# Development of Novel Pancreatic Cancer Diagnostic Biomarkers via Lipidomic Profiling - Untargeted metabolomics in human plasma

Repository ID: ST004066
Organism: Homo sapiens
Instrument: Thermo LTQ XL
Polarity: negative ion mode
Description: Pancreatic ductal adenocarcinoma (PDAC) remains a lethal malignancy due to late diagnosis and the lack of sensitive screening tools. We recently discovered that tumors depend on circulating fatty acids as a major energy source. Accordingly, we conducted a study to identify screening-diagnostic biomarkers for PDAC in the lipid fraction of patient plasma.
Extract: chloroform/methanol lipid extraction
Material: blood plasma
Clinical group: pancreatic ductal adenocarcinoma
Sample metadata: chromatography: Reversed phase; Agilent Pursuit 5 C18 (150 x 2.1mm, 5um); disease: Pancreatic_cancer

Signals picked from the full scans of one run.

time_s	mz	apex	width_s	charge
419	826.555	7.8e4	9	1
423	852.571	7.1e3	10	-
425	102.975	4.3e4	15	-
425	804.562	1.3e4	13	-
426	145.743	5.3e3	13	-
430	802.555	1.0e5	13	1
433	115.151	6.3e3	13	-
437	828.571	4.1e4	21	1
440	852.571	2.7e4	8	1
441	172.966	1.2e4	9	-
442	102.976	2.1e4	6	-
442	218.971	1.4e4	10	-
445	722.509	5.1e4	5	1
445	469.322	5.0e4	10	1
446	112.985	1.2e6	3	-
449	112.985	2.8e6	6	1
449	748.524	7.6e4	7	1
450	140.994	1.1e5	9	-
450	180.972	1.1e5	6	-
450	495.322	8.6e4	10	1
450	129.975	2.8e4	6	-
450	343.993	2.4e4	11	-
451	248.959	6.1e4	6	-
451	157.011	4.9e4	7	-
451	110.984	4.8e4	38	-
451	139.007	2.0e4	11	-
451	293.174	1.7e4	3	-
452	581.523	4.6e4	6	-
454	786.561	2.1e4	5	-
454	218.971	1.7e4	7	-
454	172.966	1.5e4	7	-
455	812.576	1.8e4	7	1
457	816.571	8.8e3	4	-
459	775.592	7.3e4	7	1
459	838.592	8.2e3	4	-
462	778.556	1.8e4	7	1
463	878.587	2.1e4	7	1
469	145.749	5.6e3	8	-
471	804.572	1.0e5	13	1
471	801.608	5.6e3	4	-
476	128.974	5.0e4	37	-
476	250.144	1.2e4	63	-
477	610.538	8.7e3	5	-
479	854.588	5.9e4	10	1
481	158.978	6.5e3	8	-
482	218.971	8.7e3	10	-
482	172.966	7.3e3	9	-
488	102.975	3.3e4	10	-
489	830.586	9.4e4	18	-
490	832.593	1.3e4	16	-
493	831.590	4.5e4	18	-
499	898.574	6.9e3	7	-
501	788.575	9.9e3	5	-
502	248.959	8.7e4	8	-
502	316.946	3.1e4	8	-
504	102.957	9.0e3	6	-
507	750.540	1.8e4	8	-
507	172.966	1.4e4	64	-
513	115.154	6.8e3	4	-
514	856.602	6.0e4	15	1
514	218.971	1.5e4	68	-
516	162.982	1.7e4	205	-
521	112.985	5.5e5	26	1
521	609.555	9.7e3	5	-
522	102.957	2.0e4	14	-
522	238.931	1.2e4	7	-
525	248.959	1.7e5	14	-
525	180.972	1.2e5	22	-
525	316.946	7.4e4	12	-
525	384.933	2.4e4	11	-
525	157.011	1.5e4	29	-
525	174.955	1.4e4	13	-
525	343.993	1.2e4	52	-
531	871.609	8.7e3	5	-
533	803.624	6.2e4	10	1
543	832.602	5.7e4	16	1
543	829.639	2.5e4	23	1
550	250.144	9.2e3	13	-
551	855.655	4.2e4	17	1
554	638.569	1.5e4	7	-
556	118.992	1.2e4	108	-
558	139.006	8.9e3	35	-
567	170.944	9.1e3	6	-
570	664.585	1.4e4	8	-
573	690.600	1.8e4	11	-
580	817.640	1.5e4	10	-
583	170.944	9.3e3	8	-
594	843.656	3.0e4	13	1
607	248.959	2.6e5	61	-
607	316.946	1.4e5	59	-
607	452.921	2.1e4	38	-
608	306.918	1.8e4	56	-
609	238.931	2.7e4	59	-
611	112.985	7.3e5	66	1
611	384.933	5.4e4	57	-
611	102.957	3.9e4	57	-
611	157.011	2.1e4	65	-
611	129.975	2.0e4	58	-
611	249.963	1.3e4	38	-
612	180.972	2.0e5	62	-
612	174.955	2.3e4	61	-
612	170.944	1.3e4	16	-
613	242.942	1.1e4	6	-
624	831.654	4.4e4	17	1
624	858.673	3.5e4	21	1
627	857.670	6.6e4	18	-
629	110.984	3.6e4	20	-
629	118.992	1.1e4	18	-
630	218.971	1.1e4	31	-
631	172.966	9.4e3	16	-
639	343.993	9.9e3	22	-
654	666.600	2.9e4	13	-
656	692.616	3.4e4	13	1
659	249.963	1.6e4	26	-
659	170.944	1.5e4	20	-
675	692.616	1.9e4	10	-
687	845.670	3.1e4	18	1
695	162.982	1.7e4	21	-
701	452.921	3.8e4	54	-
701	110.984	2.3e4	36	-
701	170.944	2.0e4	55	-
701	249.963	1.9e4	59	-
714	680.617	2.1e4	11	-
729	104.954	1.6e4	18	-
734	374.905	1.3e4	8	-
748	162.982	1.3e4	18	-
752	859.686	3.8e4	18	1
752	110.984	2.0e4	30	-
753	218.971	1.3e4	19	-
784	694.631	5.7e4	14	1
827	110.984	1.4e4	36	-
840	113.989	2.1e4	367	-
856	104.954	1.7e4	74	-
879	374.905	1.8e4	36	-
887	240.928	1.6e4	15	-
890	104.954	1.8e4	33	-
922	157.011	2.8e4	177	-
923	226.965	1.5e4	11	-
946	104.954	1.8e4	47	-
962	157.011	1.7e4	8	-
974	240.927	1.6e4	11	-
975	104.954	1.8e4	15	-
975	157.011	1.7e4	4	-
986	249.963	2.0e4	257	-
986	310.930	1.5e4	5	-
987	157.011	1.5e4	8	-
1021	240.928	1.9e4	22	-
1022	306.918	4.6e4	130	-
1023	170.944	2.5e4	197	-
1024	249.963	1.8e4	9	-
1025	374.905	2.1e4	86	-
1027	139.007	2.6e4	28	-
1037	343.993	2.5e4	11	-
1048	316.946	5.1e5	23	-
1048	384.933	2.3e5	32	-
1048	452.921	9.7e4	23	-
1053	226.965	1.2e5	8	-
1053	294.952	6.2e4	9	-
1054	158.978	1.7e5	6	-
1054	304.913	4.6e4	3	-
1054	128.975	7.9e4	41	-
1054	164.927	3.4e4	3	-
1065	218.971	4.1e4	16	-
1071	343.993	4.3e4	25	-
1080	226.965	3.8e4	11	-
1088	343.993	4.0e4	4	-
1089	162.982	4.2e4	20	-
1098	91.004	1.5e5	8	-
1127	306.918	7.3e4	82	-
1127	162.982	5.8e4	13	-
1148	89.024	5.5e4	9	-
1161	91.004	4.0e5	4	-
1161	170.944	9.0e4	22	-
1161	162.982	8.9e4	9	-
1161	306.918	8.6e4	36	-
1162	96.960	4.9e4	4	-
1177	96.960	5.3e4	8	-
1178	89.024	4.6e4	4	-
